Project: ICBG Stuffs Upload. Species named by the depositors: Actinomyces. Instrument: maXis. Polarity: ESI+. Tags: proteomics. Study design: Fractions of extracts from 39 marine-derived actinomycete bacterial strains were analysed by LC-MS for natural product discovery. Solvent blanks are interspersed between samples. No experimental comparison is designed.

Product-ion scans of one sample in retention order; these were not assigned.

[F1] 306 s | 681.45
122.08   108
205.10   115
236.14   121
240.11   108
241.11   240
265.15   125
295.24   115
295.29   113
296.24   119
323.20   189
366.16   125
379.58   108
395.25   250
396.26   153
423.22   159
437.83   123
470.74   146
488.86   110
495.34   376
496.35   119
522.33   119
547.49   110
566.36   119
595.37   437
596.37   304
597.36   110
679.47   140
681.45   1000

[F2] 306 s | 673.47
51.94   35
102.09   87
112.60   37
120.08   35
122.10   36
138.09   57
139.10   40
154.09   110
156.10   37
165.10   86
168.10   39
183.11   66
184.10   40
201.12   1000
202.13   145
211.11   35
228.19   35
256.23   207
273.25   44
319.23   112
337.24   37
355.26   294
356.26   68
401.24   199
402.25   80
473.37   37
555.37   51
673.49   301

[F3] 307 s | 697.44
152.26   164
190.23   167
223.10   284
239.06   181
245.09   147
246.07   144
257.08   264
281.17   147
304.54   158
307.22   155
322.09   158
323.21   256
396.26   244
430.14   164
476.34   261
483.05   172
494.32   239
495.34   310
511.34   170
551.81   152
552.32   216
593.37   184
595.37   190
596.38   155
597.98   193
643.41   204
695.46   1000
697.45   540

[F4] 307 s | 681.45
106.07   136
123.10   131
136.92   141
153.04   134
181.08   141
197.12   129
201.12   225
236.13   139
238.14   122
239.17   160
291.51   141
295.24   176
323.20   134
340.75   124
366.17   178
377.24   153
381.19   169
395.25   371
423.22   157
424.23   124
495.35   359
496.37   282
497.36   131
506.36   124
577.36   207
595.37   627
596.37   214
681.45   1000

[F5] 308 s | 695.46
97.88   103
144.08   126
197.09   158
209.11   105
210.06   120
210.13   114
224.05   103
240.10   130
260.06   118
295.23   166
323.16   112
323.21   225
324.21   171
351.20   175
354.07   112
367.18   105
378.20   118
395.25   183
439.18   189
451.25   124
494.32   149
495.35   358
551.31   105
565.38   109
595.19   107
595.37   349
661.43   120
695.47   1000

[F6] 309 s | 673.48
100.04   53
102.09   77
112.04   39
137.11   71
137.13   38
138.09   56
154.09   100
155.09   33
155.14   34
165.10   126
166.09   63
168.10   93
183.11   119
184.09   36
201.12   1000
202.13   134
256.23   139
283.12   59
301.14   35
319.24   178
320.24   72
321.23   36
355.26   290
356.26   76
401.24   223
473.37   75
555.37   40
673.49   298

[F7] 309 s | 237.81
75.91   511
76.44   457
100.04   554
104.96   630
109.99   598
123.59   587
124.05   598
124.99   511
137.99   1000
143.07   457
146.91   565
147.61   478
148.01   489
148.77   467
153.03   587
156.00   685
156.04   696
157.97   489
158.01   554
168.06   598
174.02   620
182.92   457
184.95   500
189.10   565
195.06   565
199.94   609
200.95   457
211.10   826

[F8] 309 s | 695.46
195.11   154
199.63   165
209.09   165
223.10   185
229.06   157
236.13   145
245.09   179
265.18   171
267.12   162
281.10   151
282.09   162
332.47   154
365.18   148
366.24   162
395.26   322
408.31   154
424.23   217
424.26   211
495.34   325
495.60   191
496.03   151
496.38   174
524.35   251
595.37   501
680.42   182
693.45   217
695.46   1000
695.56   217

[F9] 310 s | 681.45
94.44   264
100.04   282
138.09   251
138.11   282
140.04   276
153.04   258
183.11   337
196.10   313
201.13   792
243.06   288
246.09   270
268.23   362
294.13   270
319.25   307
321.21   294
330.85   258
367.25   540
439.12   282
495.35   307
509.25   251
512.71   276
521.33   319
522.25   251
547.30   264
595.36   270
596.38   491
681.44   1000
681.50   301

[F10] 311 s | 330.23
51.33   224
94.06   254
95.09   413
100.04   488
102.09   1000
122.54   259
140.07   264
141.10   299
151.01   239
152.07   269
154.09   542
157.11   259
170.09   219
184.13   249
201.13   284
202.12   398
209.08   219
217.90   293
227.89   244
246.90   229
256.23   219
263.90   249
276.91   219
282.91   244
283.98   219
284.12   239
290.90   348
291.39   249

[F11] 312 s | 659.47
81.32   433
151.10   413
154.85   367
165.10   320
169.15   353
170.07   340
183.11   573
184.10   347
186.98   327
187.11   980
200.28   380
201.12   847
202.11   333
211.15   360
215.15   300
237.12   353
256.22   1000
284.12   307
299.15   327
305.22   606
320.92   307
353.29   360
362.83   300
387.23   300
515.81   380
530.72   340
577.74   300
621.30   393

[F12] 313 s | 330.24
64.19   346
91.65   320
93.40   333
95.09   333
98.30   288
100.04   373
102.09   836
103.11   353
109.10   281
110.10   327
112.04   1000
118.07   307
126.73   425
138.08   464
139.10   281
140.93   294
154.09   471
159.00   301
168.10   294
168.12   281
187.11   686
201.12   909
202.14   333
256.22   320
257.23   425
270.43   516
271.00   301
290.89   288

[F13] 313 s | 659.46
70.82   319
105.10   325
123.09   312
124.09   325
140.08   319
151.11   331
154.08   462
170.07   413
187.11   1000
188.11   419
201.12   775
202.12   350
202.14   337
205.12   294
211.15   319
240.27   350
256.22   763
270.24   306
271.27   294
291.20   519
295.17   294
355.25   781
355.29   462
387.23   538
387.26   306
388.23   431
473.37   306
659.46   350

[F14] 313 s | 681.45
84.65   355
123.08   400
161.60   430
194.08   378
200.81   311
203.41   348
269.23   355
273.55   333
284.14   304
289.22   333
309.24   363
325.11   333
336.23   311
339.21   319
366.18   496
377.90   326
381.20   304
395.25   333
401.21   415
402.24   348
454.65   378
461.03   437
495.36   355
520.73   319
592.76   341
595.37   659
681.39   326
681.45   1000

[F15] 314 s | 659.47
57.37   251
60.57   233
100.03   260
102.09   223
136.57   233
138.10   251
139.36   228
140.07   256
154.08   242
155.08   242
169.09   340
173.12   237
187.11   1000
201.12   688
201.15   246
202.13   395
202.17   298
256.22   698
257.23   233
279.14   228
291.19   400
305.21   530
355.25   474
356.25   237
369.24   312
521.29   274
532.72   293
659.47   423

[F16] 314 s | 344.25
55.33   130
60.24   148
61.76   170
100.04   142
102.09   1000
102.11   133
102.21   151
103.09   158
118.93   176
131.15   136
138.09   242
139.09   155
144.93   146
166.09   124
169.83   148
183.12   155
187.09   130
190.65   151
201.12   230
201.15   151
233.04   139
241.86   142
247.09   142
252.42   179
260.91   148
297.89   158
301.15   158
327.13   139

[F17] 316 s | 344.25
71.67   111
83.01   109
95.09   210
100.04   609
102.09   1000
103.09   172
109.10   272
112.04   159
120.08   147
120.79   109
135.58   105
137.11   226
138.09   145
151.15   125
154.09   257
165.10   272
167.06   127
168.10   136
168.92   107
201.12   518
202.13   105
219.13   152
235.87   105
256.92   121
260.92   109
270.25   134
279.59   129
297.92   123

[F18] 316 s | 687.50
79.07   48
102.09   135
102.33   48
138.09   48
154.09   170
165.10   152
166.08   58
168.10   51
169.09   52
183.12   87
201.12   1000
201.17   51
202.12   111
219.13   70
270.25   140
319.23   372
320.24   198
369.27   272
370.28   80
381.27   52
401.24   224
402.24   69
428.33   51
456.84   48
487.38   57
569.39   124
685.48   89
687.49   176

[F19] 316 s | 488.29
74.90   198
86.89   182
110.10   186
137.10   186
158.96   150
183.05   170
198.08   158
201.12   211
205.18   186
213.14   279
240.92   158
269.16   178
309.41   186
333.81   251
338.88   190
351.82   202
353.89   235
375.84   223
376.82   146
387.04   231
392.83   174
400.71   146
400.76   170
428.87   178
452.96   174
470.29   263
488.29   1000
488.35   190

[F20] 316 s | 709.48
45.53   177
121.73   164
186.11   154
201.12   180
223.10   286
227.08   167
245.06   164
261.11   177
263.16   154
266.15   187
305.21   161
309.24   212
323.20   177
409.27   254
411.27   154
486.83   154
509.36   158
523.32   228
547.39   180
551.79   154
609.37   225
609.40   193
610.40   225
611.39   183
694.42   193
707.46   251
709.48   1000
709.49   543

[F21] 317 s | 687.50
51.48   47
95.09   74
100.04   95
102.07   52
102.09   66
112.04   47
138.09   74
155.29   47
165.10   68
181.16   74
183.11   120
184.10   59
201.12   1000
202.13   172
203.13   62
265.11   51
270.19   50
270.24   121
283.12   77
319.24   188
320.24   136
369.27   221
370.28   80
401.23   143
401.27   47
487.40   60
487.47   59
687.50   199

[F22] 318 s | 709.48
51.26   200
108.51   248
123.09   261
194.08   230
224.05   244
224.10   187
239.06   187
240.10   196
243.09   200
295.19   217
324.20   244
341.24   196
351.20   322
379.19   226
409.27   326
422.26   191
422.75   196
424.27   226
463.02   213
481.24   204
509.35   183
523.36   213
551.34   183
598.30   191
609.11   278
609.39   335
707.46   300
709.48   1000

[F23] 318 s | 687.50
100.04   111
102.09   203
137.11   129
138.09   94
154.09   134
156.11   64
165.10   203
166.09   51
168.10   89
183.11   91
184.09   73
201.12   1000
201.16   64
202.13   121
270.24   100
283.13   71
305.22   52
306.23   61
319.23   224
320.24   50
325.85   46
336.29   44
369.28   91
381.27   53
401.24   152
402.24   98
569.41   50
687.51   300

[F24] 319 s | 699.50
102.09   168
103.10   161
119.12   201
137.12   208
154.08   197
155.91   161
165.10   296
168.10   197
178.37   255
197.62   172
201.12   1000
202.12   172
282.25   292
319.23   266
320.25   336
333.20   186
355.25   172
361.24   161
361.28   161
367.18   172
381.27   274
401.24   186
406.25   179
407.85   175
511.38   172
530.72   182
603.83   197
699.50   215

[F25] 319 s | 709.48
49.96   374
123.09   274
125.13   330
194.08   352
225.13   257
235.19   291
281.15   251
281.20   268
309.28   397
319.25   246
321.25   251
328.19   285
340.26   285
394.19   257
409.27   257
422.30   291
476.27   296
494.29   246
581.19   257
600.72   279
608.35   313
609.32   246
609.39   413
621.40   330
623.38   251
698.70   257
707.50   313
709.47   1000

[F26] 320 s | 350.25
69.50   191
70.53   239
91.06   257
95.09   244
97.06   191
100.04   430
102.09   1000
104.10   178
108.02   196
110.06   183
117.11   196
121.08   178
121.10   235
141.11   209
154.06   213
156.10   200
167.09   217
183.12   213
184.11   187
187.10   191
201.12   569
202.13   209
212.75   209
240.98   248
267.91   204
280.37   196
335.89   200
338.85   200

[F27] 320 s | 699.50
86.86   230
97.11   249
100.26   263
107.09   206
137.11   220
181.16   211
182.14   244
187.12   287
201.12   1000
202.13   215
261.10   249
305.22   220
307.15   211
319.07   215
319.23   536
381.26   278
402.24   278
402.68   215
403.25   230
453.45   263
481.22   211
496.30   268
499.39   282
555.83   268
611.39   220
696.39   244
696.49   273
699.50   512

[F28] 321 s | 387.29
47.11   386
49.60   376
65.40   366
66.13   426
93.62   446
100.04   337
102.09   723
107.00   337
138.03   356
154.08   1000
187.11   485
201.12   852
202.12   396
239.07   396
242.92   406
243.39   366
264.86   396
272.88   406
273.12   505
306.89   485
328.03   535
335.38   416
336.87   356
345.25   386
352.22   346
359.11   495
364.91   346
369.25   475

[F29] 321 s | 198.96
46.09   176
52.44   190
53.74   153
58.24   231
64.97   204
89.68   213
107.02   222
109.08   153
116.99   315
120.95   431
121.80   134
121.93   199
132.05   204
138.96   1000
139.95   218
140.91   162
140.96   440
147.04   171
156.75   162
156.96   681
157.96   218
158.97   153
166.97   208
174.97   361
174.98   208
176.98   421
177.98   204
194.99   185

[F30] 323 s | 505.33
77.44   387
90.08   382
119.05   301
123.04   231
134.55   197
148.05   214
149.13   208
173.14   202
194.12   283
211.03   214
245.87   324
276.35   191
299.31   266
307.86   266
330.39   364
382.22   243
393.18   237
407.91   214
431.90   249
437.20   197
464.50   260
480.72   295
503.30   260
505.09   202
505.13   202
505.27   220
505.33   1000
505.38   370
